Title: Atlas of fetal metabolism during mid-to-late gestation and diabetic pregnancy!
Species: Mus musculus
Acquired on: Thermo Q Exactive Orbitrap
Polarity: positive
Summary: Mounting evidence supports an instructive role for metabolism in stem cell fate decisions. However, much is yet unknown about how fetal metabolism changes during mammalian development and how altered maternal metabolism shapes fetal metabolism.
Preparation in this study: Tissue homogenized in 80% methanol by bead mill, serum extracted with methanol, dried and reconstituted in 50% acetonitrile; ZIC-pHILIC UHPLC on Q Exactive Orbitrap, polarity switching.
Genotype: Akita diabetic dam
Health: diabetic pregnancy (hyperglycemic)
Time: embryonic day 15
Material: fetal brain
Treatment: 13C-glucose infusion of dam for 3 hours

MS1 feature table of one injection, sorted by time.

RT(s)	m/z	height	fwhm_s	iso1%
988	89.1168	4.3e3	90	-
988	198.0161	4.3e3	35	-
991	180.0023	6.5e3	160	-
995	212.1244	2.6e4	24	-
995	216.0474	1.1e4	206	-
995	347.9801	5.5e3	164	-
995	259.9619	4.4e3	69	-
995	138.0702	4.0e3	35	-
998	375.9358	2.5e4	264	-
998	212.1364	1.6e4	41	-
998	294.0241	9.7e3	224	-
998	155.9897	5.2e3	146	-
998	214.1794	4.7e3	80	-
998	200.2005	4.0e3	21	-
998	289.9328	4.0e3	27	-
1001	198.0004	3.6e4	241	-
1001	274.9930	2.9e4	223	-
1001	251.9772	2.2e4	206	-
1001	174.0005	1.8e4	206	-
1001	240.0472	9.7e3	241	-
1001	352.9702	7.2e3	203	-
1001	260.9967	5.0e3	135	-
1001	282.9719	4.7e3	28	-
1001	154.0858	3.9e3	63	-
1001	161.0497	3.9e3	28	-
1005	197.0164	7.1e4	223	-
1005	269.0035	1.4e4	167	-
1005	118.0724	7.4e3	90	-
1005	118.1009	6.3e3	34	-
1005	223.9793	6.2e3	192	-
1005	118.0905	5.0e3	45	-
1005	226.1791	4.7e3	49	-
1005	199.0139	4.6e3	150	-
1005	112.0757	4.5e3	49	-
1005	171.0531	4.4e3	41	-
1005	171.1200	4.4e3	101	-
1005	143.0698	4.3e3	24	-
1005	216.1588	4.1e3	101	-
1005	322.9084	4.0e3	28	-
1008	212.0142	4.9e4	24	-
1008	297.9590	3.4e4	234	-
1008	173.0165	1.6e4	192	-
1008	199.9794	7.1e3	206	-
1008	245.0191	6.3e3	136	-
1008	299.9552	4.9e3	118	-
1008	178.9025	4.7e3	63	-
1008	205.1179	4.3e3	48	-
1012	212.1298	5.5e4	34	8
1012	351.9360	3.8e4	216	14
1012	311.9437	8.8e3	206	-
1012	156.0022	7.6e3	149	-
1012	354.0342	5.9e3	59	-
1012	167.0464	5.7e3	215	-
1012	189.1227	4.8e3	101	-
1012	352.9198	4.4e3	87	-
1012	174.0756	3.8e3	28	-
1015	212.0861	4.3e4	156	-
1015	325.9593	5.8e3	150	-
1015	316.9899	4.7e3	87	-
1022	421.3203	4.7e3	94	-
1022	462.1445	3.7e3	31	-
1026	143.0392	1.5e5	286	5
1026	274.9429	1.6e4	223	-
1026	212.1392	1.2e4	45	-
1026	437.8974	6.7e3	195	-
1026	100.0245	4.4e3	38	-
1026	135.0801	4.3e3	76	-
1026	335.1563	4.1e3	56	-
1026	116.0018	4.0e3	59	-
1026	174.1485	3.6e3	17	-
1029	212.1774	6.0e4	59	-
1029	304.9357	4.8e3	185	-
1029	384.2195	4.7e3	59	-
1033	222.9648	5.4e3	31	-
1033	268.1029	4.1e3	35	-
1036	212.1170	1.1e4	63	-
1036	212.0777	9.7e3	76	-
1036	142.1223	5.2e3	108	-
1036	321.9117	5.2e3	181	-
1039	418.8915	2.3e4	210	-
1039	215.9728	7.8e3	188	-
1039	536.8610	6.6e3	202	-
1039	261.9450	5.3e3	210	-
1039	186.0449	4.8e3	62	-
1039	84.0447	3.9e3	31	-
1043	273.9590	5.0e4	210	-
1043	199.9954	1.3e4	206	-
1043	126.0524	1.0e4	233	-
1047	374.9019	2.7e4	223	-
1047	136.9495	1.6e4	198	-
1047	299.3044	1.1e4	65	-
1047	178.9681	8.3e3	135	-
1047	438.8387	7.9e3	171	-
1047	284.2936	6.2e3	55	-
1047	118.0905	4.4e3	38	-
1050	212.0116	5.6e4	146	-
1050	171.0876	4.8e3	31	-
1050	180.9035	3.9e3	35	-
1050	203.0521	3.8e3	21	-
1053	120.9721	4.7e4	299	12
1053	219.9822	3.4e4	216	-
1053	212.1140	1.1e4	17	-
1053	359.9208	8.6e3	195	-
1053	196.9663	8.3e3	206	-
1053	102.0131	7.4e3	233	-
1053	244.9325	5.5e3	42	-
1053	142.0514	5.2e3	24	-
1053	169.0854	4.7e3	34	-
1053	331.0008	4.6e3	35	-
1053	458.8446	4.1e3	42	-
1057	218.8947	8.8e3	73	-
1057	138.0702	4.2e3	34	-
1057	128.0816	3.9e3	17	-
1060	458.8843	6.2e3	87	-
1060	222.9456	6.1e3	195	-
1060	242.9094	4.5e3	28	-
1064	162.9286	3.4e4	233	-
1064	203.9552	3.3e4	292	-
1064	120.0235	1.3e4	257	-
1064	422.8632	1.3e4	93	-
1064	212.0686	7.3e3	56	-
1064	240.9177	5.6e3	73	-
1064	544.8023	4.3e3	24	-
1064	140.9587	4.1e3	42	-
1064	177.0854	4.0e3	21	-
1067	212.0598	4.8e4	42	-
1067	256.0580	3.5e4	336	-
1067	195.9822	2.9e4	156	-
1067	296.9249	2.8e4	146	-
1067	340.9144	2.4e4	69	-
1067	212.0327	1.5e4	187	-
1067	262.9371	1.2e4	45	-
1067	384.9038	9.8e3	108	-
1067	462.8562	8.7e3	49	-
1067	198.9612	8.0e3	52	-
1067	139.0290	6.7e3	97	-
1067	215.0757	6.6e3	286	-
1067	260.9110	6.4e3	38	-
1067	122.9697	6.3e3	210	-
1067	161.9983	5.9e3	220	-
1067	356.0045	5.6e3	220	-
1067	220.1769	5.0e3	52	-
1067	189.1225	4.6e3	21	-
1067	343.8937	3.6e3	28	-
1071	186.9435	9.1e4	52	12
1071	202.9211	7.6e4	49	-
1071	164.9296	3.7e4	59	-
1071	218.9479	3.1e4	56	-
1071	362.8962	2.0e4	45	-
1071	406.8859	2.0e4	45	-
1071	296.0503	1.7e4	52	-
1071	166.9744	1.2e4	132	-
1071	524.8554	1.1e4	45	-
1071	306.9272	9.3e3	45	-
1071	264.9326	8.7e3	24	-
1071	528.8271	8.2e3	34	-
1071	384.8782	6.2e3	28	-
1071	278.9269	6.0e3	42	-
1071	146.9251	6.0e3	48	-
1071	266.9137	5.7e3	21	-
1071	271.2256	5.6e3	111	-
1071	188.0268	5.1e3	21	-
1071	244.9016	4.9e3	35	-
1071	239.1481	4.2e3	101	-
1071	200.9502	4.0e3	42	-
1071	300.8957	3.9e3	24	-
1075	226.9356	6.7e4	41	12
1075	268.8923	4.7e4	38	-
1075	340.0399	1.3e4	49	-
1075	328.9088	1.1e4	42	-
1075	284.9191	9.8e3	35	-
1075	424.0218	8.2e3	28	-
1075	490.8678	7.9e3	28	-
1075	168.0433	7.8e3	214	-
1075	450.8490	7.4e3	18	-
1075	204.9220	7.0e3	34	-
1075	280.9102	6.9e3	31	-
1075	252.0243	5.3e3	21	-
1075	356.8544	5.2e3	14	-
1078	292.9071	5.1e4	31	11
1078	206.9427	3.9e4	45	-
1078	358.8784	3.3e4	24	-
1078	250.9321	2.4e4	48	-
1078	308.8846	2.4e4	27	-
1078	226.9035	1.7e4	24	-
1078	186.9113	1.7e4	42	-
1078	374.8557	1.6e4	27	-
1078	362.0216	1.3e4	31	-
1078	402.0141	1.1e4	24	-
1078	306.9012	9.1e3	21	-
1078	550.8100	5.9e3	21	-
1078	95.0398	5.7e3	139	-
1078	352.8743	5.1e3	14	-
1081	484.8934	4.4e4	38	-
1081	180.9634	2.8e4	45	-
1081	312.9060	2.4e4	31	-
1081	398.8712	2.4e4	27	-
1081	464.8427	2.3e4	24	-
1081	356.8959	1.9e4	31	-
1081	530.8126	1.3e4	21	40
1081	414.8480	1.2e4	27	-
1081	570.8076	1.1e4	20	-
1081	266.8960	1.0e4	24	-
1081	546.7910	7.9e3	24	-
1081	294.9217	5.0e3	31	-
1085	158.1647	9.2e4	69	9
1085	378.8768	1.8e4	41	-
1085	286.9271	1.3e4	30	-
1085	440.8754	7.6e3	65	-
1085	506.8490	7.1e3	34	-
1085	320.9030	5.4e3	24	-
1088	212.0902	6.7e4	24	-
1088	444.8490	1.3e4	27	-
1088	484.8411	5.3e3	31	-
1088	190.1432	5.3e3	34	-
1091	486.8628	8.6e4	31	6
1091	676.8085	4.2e4	28	-
1091	621.8539	4.0e4	24	-
1091	508.8448	3.2e4	28	-
1091	579.8630	2.3e4	24	-
1091	530.8292	1.9e4	28	-
1091	915.7919	1.2e4	17	-
1091	801.3106	9.4e3	17	132
1091	875.7728	7.9e3	14	-
1091	770.3097	7.5e3	13	-
1091	678.7849	5.8e3	24	-
1091	539.8440	5.7e3	20	-
1095	526.8811	1.5e5	31	7
1095	340.8805	1.5e5	31	-
1095	632.8449	1.2e5	28	9
1095	716.8266	1.2e5	28	12
1095	402.8807	1.1e5	31	6
1095	548.8629	1.0e5	31	8
1095	800.8089	9.3e4	24	13
1095	72.0813	8.2e4	317	6
1095	424.8626	7.6e4	31	-
1095	884.7911	7.1e4	28	17
1095	380.8730	7.1e4	31	-
1095	570.8447	6.9e4	31	-
1095	610.8629	6.5e4	31	-
1095	446.8444	6.4e4	31	-
1095	654.8267	6.3e4	28	11
1095	694.8448	5.5e4	28	12
1095	674.8358	5.1e4	24	-
1095	663.8448	4.8e4	24	11
1095	758.8176	4.5e4	20	-
1095	705.8357	4.4e4	20	-
1095	968.7733	4.1e4	24	-
1095	142.0051	4.1e4	59	-
1095	738.8084	4.0e4	24	-
1095	778.8270	3.8e4	28	-
1095	842.8000	3.6e4	20	19
1095	442.8989	3.5e4	34	-
1095	811.7995	3.5e4	20	-
1095	590.8535	3.4e4	24	-
1095	727.8175	3.4e4	20	-
1095	685.8267	3.3e4	24	-
1095	747.8268	3.2e4	24	-
1095	926.7823	3.1e4	20	-
1095	822.7906	3.0e4	24	-
1095	643.8356	3.0e4	24	-
1095	769.8084	3.0e4	24	-
1095	208.9378	3.0e4	38	-
1095	592.8262	2.9e4	31	-
1095	906.7724	2.9e4	24	-
1095	853.7909	2.8e4	20	-
1095	601.8448	2.6e4	24	-
1095	698.7906	2.6e4	28	-
1095	552.8084	2.5e4	28	-
1095	789.8184	2.4e4	24	-
1095	614.8098	2.2e4	31	-
1095	486.8368	2.1e4	28	-
1095	895.7816	2.1e4	20	-
1095	831.8090	2.0e4	20	-
1095	937.7732	1.9e4	20	-
1095	873.8007	1.7e4	20	-
1095	979.7644	1.7e4	20	-
1095	216.0657	1.7e4	55	-
1095	946.7921	1.7e4	28	-
1095	862.8100	1.7e4	24	-
1095	696.8178	1.6e4	20	-
1095	559.8535	1.6e4	24	-
1095	760.7902	1.5e4	24	-
1095	780.7990	1.5e4	17	-
1095	358.8912	1.5e4	24	-
1095	864.7807	1.4e4	14	-
1095	612.8348	1.4e4	24	-
1095	782.7729	1.3e4	28	-
1095	257.0984	1.3e4	34	-
1095	948.7618	1.3e4	14	-
1095	675.3370	1.2e4	20	-
1095	168.8871	1.1e4	24	-
1095	717.3288	1.1e4	17	125
1095	665.8161	1.1e4	14	-
1095	405.1979	1.1e4	52	-
1095	707.8081	1.1e4	17	-
1095	885.2927	1.0e4	17	117
1095	928.7542	9.6e3	20	-
1095	528.8530	9.4e3	21	-
1095	927.2839	8.9e3	14	-
1095	957.7840	8.8e3	14	-
1095	759.3197	8.5e3	20	-
1095	517.8631	8.4e3	24	-
1095	623.8261	8.3e3	17	-
1095	664.3465	8.2e3	17	63
1095	791.7899	8.2e3	14	-
1095	633.3464	8.1e3	14	-
1095	749.7989	7.6e3	17	-
1095	804.7528	7.6e3	17	-
1095	581.8347	7.5e3	24	-
1095	537.8722	7.4e3	17	-
1095	833.7807	7.3e3	14	-
1095	720.7736	7.2e3	24	-
1095	592.7996	7.2e3	17	-
1095	168.9524	7.0e3	21	-
1095	658.7722	6.0e3	20	-
1098	106.9716	2.2e5	24	-
1098	380.8987	1.8e5	31	5
1098	274.9349	1.7e5	28	4
1098	358.9169	1.2e5	34	-
1098	464.8808	7.0e4	31	-
1098	212.9350	6.7e4	24	-
1098	252.9273	6.4e4	31	-
1098	140.9710	5.8e4	69	-
1098	105.0424	2.6e4	31	-
1098	228.9502	2.5e4	59	-
1098	147.9976	2.2e4	24	-
1098	184.9607	1.7e4	69	-
1098	143.9843	1.4e4	34	-
1098	990.7552	1.3e4	20	-
1098	636.7920	1.2e4	21	-
1098	844.7723	8.1e3	14	-
1098	104.0083	7.3e3	17	-
1098	622.3547	6.7e3	14	-
1098	385.1452	5.6e3	27	-
1102	128.9685	2.8e4	21	-
1102	128.9918	2.6e4	24	-
1102	128.9582	1.7e4	21	-
1102	766.8040	1.4e4	21	-
1102	850.7859	1.3e4	21	-
1102	168.9698	1.2e4	21	-
1102	892.7781	1.2e4	17	-
1102	169.0032	1.0e4	24	-
1102	861.7772	1.0e4	17	-
1102	168.9378	1.0e4	24	-
1102	165.0115	9.3e3	34	-
1102	118.0055	8.1e3	55	-
1102	128.9467	7.8e3	34	-
1105	128.9372	2.3e4	21	-
1105	808.7960	2.2e4	14	-
1105	682.8227	1.9e4	14	-
1105	724.8135	1.8e4	14	-
1105	629.8404	1.7e4	17	-
1105	640.8312	1.6e4	17	-
1105	713.8217	1.4e4	21	-
1105	598.8400	1.3e4	24	-
1105	671.8310	1.3e4	14	-
1105	755.8139	1.2e4	24	-
1105	735.8037	1.2e4	17	-
1105	168.9217	9.6e3	24	-
1105	118.0722	6.3e3	28	-
1109	542.8548	4.6e4	14	-
1109	356.8543	3.5e4	14	-
1109	648.8186	3.5e4	14	-
1109	732.8000	2.9e4	10	-
1109	564.8368	2.8e4	14	-
1109	418.8547	2.8e4	14	-
1109	396.8468	2.4e4	14	-
1109	502.8363	2.2e4	14	-
1109	816.7820	2.0e4	14	-
1109	480.8548	2.0e4	14	-
1109	440.8366	1.7e4	14	-
1109	626.8366	1.7e4	14	-
1109	710.8184	1.6e4	14	-
1112	250.8906	1.8e5	17	-
1112	312.8906	1.0e5	17	-
1112	334.8724	7.8e4	17	-
1112	290.8829	7.8e4	17	-
1112	396.8727	5.1e4	17	-
1112	228.9089	4.2e4	20	-
1112	558.8286	4.0e4	14	-
1112	290.9088	3.8e4	17	-
1112	186.9174	2.8e4	20	-
1112	374.8907	2.7e4	17	-
1112	268.9009	1.8e4	17	-
1112	144.9465	1.7e4	24	-
1112	144.8805	1.4e4	17	-
1112	224.9116	1.4e4	17	-
1112	144.9326	8.8e3	14	-
1112	86.9089	7.9e3	17	-
1116	266.8645	1.4e5	17	-
1116	328.8645	6.9e4	17	-
1116	306.8568	5.1e4	14	-
1116	350.8464	5.0e4	14	-
1116	412.8465	3.4e4	14	-
1116	84.9116	1.7e4	34	-
1116	268.8625	1.6e4	14	-
1116	272.0318	1.5e4	38	-
1116	228.0059	8.3e3	21	-
1116	308.8807	8.3e3	20	-
